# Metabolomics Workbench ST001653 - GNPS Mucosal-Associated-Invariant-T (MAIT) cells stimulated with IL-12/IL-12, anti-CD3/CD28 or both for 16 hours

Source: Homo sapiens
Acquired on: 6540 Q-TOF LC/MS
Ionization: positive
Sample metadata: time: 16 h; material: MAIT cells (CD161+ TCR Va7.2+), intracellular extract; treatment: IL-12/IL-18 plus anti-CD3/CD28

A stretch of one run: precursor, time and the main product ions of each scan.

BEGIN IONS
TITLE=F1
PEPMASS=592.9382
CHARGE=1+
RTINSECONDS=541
135.0015 100
136.0621 96
481.8708 72
473.7155 70
560.9087 31
575.2114 31
462.8493 29
407.8430 27
487.9637 27
513.7744 25
438.9402 23
434.1331 22
272.9425 19
323.0217 19
575.8141 18
447.4941 16
522.3286 15
584.1136 14
501.1542 14
547.9357 11
530.0049 7
136.0948 6
528.6802 5
136.1146 4
473.8048 3
135.0661 3
584.2903 3
END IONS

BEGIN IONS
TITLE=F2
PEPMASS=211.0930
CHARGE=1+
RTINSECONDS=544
101.9395 100
138.9634 58
154.9768 56
167.9768 50
80.0480 41
68.0478 32
122.9714 26
124.1197 26
133.0836 10
152.9755 7
80.0680 5
68.0697 3
168.0463 3
155.0453 2
80.0885 2
END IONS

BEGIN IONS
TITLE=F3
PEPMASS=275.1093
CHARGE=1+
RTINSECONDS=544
275.1088 100
100.9889 62
189.0433 53
161.9084 53
82.9581 52
86.0966 49
209.0756 48
221.8797 46
131.0278 39
125.0476 38
164.8452 36
80.9479 28
114.9461 27
217.1036 25
86.1223 4
217.1354 3
164.9001 3
209.1264 3
125.0856 2
END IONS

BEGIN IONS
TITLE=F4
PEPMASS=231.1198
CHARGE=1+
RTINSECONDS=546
231.1186 100
144.9161 26
84.9581 21
110.9716 19
86.0945 18
157.9896 16
149.0588 13
137.9619 13
152.1068 12
61.0384 10
158.8891 5
98.1199 2
143.0232 2
158.0262 2
144.9730 1
87.8970 1
111.0173 1
158.0481 1
86.1219 1
189.8402 1
END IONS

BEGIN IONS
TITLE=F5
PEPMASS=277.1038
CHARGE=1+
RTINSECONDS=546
74.0602 100
163.1090 70
147.8658 69
100.9884 65
189.0429 58
146.0582 50
199.8835 47
200.0652 33
146.9707 30
120.9509 28
258.8914 28
271.7213 26
212.0905 21
67.0567 20
174.1873 13
249.7707 13
162.8293 11
183.0953 9
259.2548 9
148.1626 8
171.1329 6
74.0978 6
185.1196 6
218.0437 5
163.1802 5
101.0348 4
199.9270 4
148.8383 3
END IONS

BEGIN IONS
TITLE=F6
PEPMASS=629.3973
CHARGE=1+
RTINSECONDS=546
629.3976 100
84.0789 49
156.0099 37
242.0891 32
328.2101 25
246.1317 21
136.0585 21
157.9398 19
477.3011 12
255.0554 12
247.1346 11
439.4120 10
570.7068 10
411.8118 10
483.4929 9
435.2792 8
571.0807 8
152.1196 7
108.1107 7
255.0738 5
97.0992 5
242.1368 5
185.8825 4
411.8394 4
149.0371 4
157.9679 4
67.9312 3
156.0643 2
END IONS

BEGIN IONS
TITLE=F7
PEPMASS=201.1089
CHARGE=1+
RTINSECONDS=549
102.0929 100
201.1108 33
85.0643 29
84.0790 22
62.0586 15
190.9246 13
100.9430 12
109.1240 11
112.9536 11
81.9951 5
113.0574 5
108.9921 5
186.0880 3
72.9569 3
112.9758 2
84.1066 2
112.1130 2
82.0106 1
END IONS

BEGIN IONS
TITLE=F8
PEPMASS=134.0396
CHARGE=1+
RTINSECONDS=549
60.9865 100
92.0236 55
75.0019 54
116.9615 51
88.0123 42
99.0456 10
117.0088 7
92.0649 3
61.0195 3
75.0386 2
END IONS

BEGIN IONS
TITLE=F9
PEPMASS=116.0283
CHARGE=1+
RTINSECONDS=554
72.0799 100
72.9352 22
63.0005 12
72.9855 12
76.9275 5
END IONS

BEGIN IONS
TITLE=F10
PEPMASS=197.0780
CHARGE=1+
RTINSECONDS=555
95.0845 100
87.9595 82
102.0901 55
180.9176 53
84.9586 33
120.9518 32
154.0462 31
96.9588 27
102.9478 22
116.0605 14
157.1732 11
113.9618 9
95.1107 7
180.9542 6
157.1091 6
117.0314 6
116.8778 6
157.0699 5
118.1576 5
102.1336 4
170.1051 4
120.9987 2
180.9765 2
98.1302 2
END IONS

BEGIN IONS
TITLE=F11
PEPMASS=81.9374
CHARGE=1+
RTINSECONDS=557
81.9354 100
72.9372 15
END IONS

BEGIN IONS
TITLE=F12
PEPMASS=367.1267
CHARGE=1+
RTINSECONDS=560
321.1212 100
277.0941 74
233.0689 74
189.0433 65
322.1227 36
145.0165 34
215.0547 11
88.9531 10
297.8637 9
259.0831 8
219.9658 8
254.1335 8
284.8130 8
289.3389 7
110.0701 7
301.2802 6
255.8242 6
187.1038 5
300.8706 5
308.8445 4
281.2198 3
321.3785 3
306.3282 3
189.1015 3
309.8005 3
321.2224 3
303.8100 2
280.8064 2
END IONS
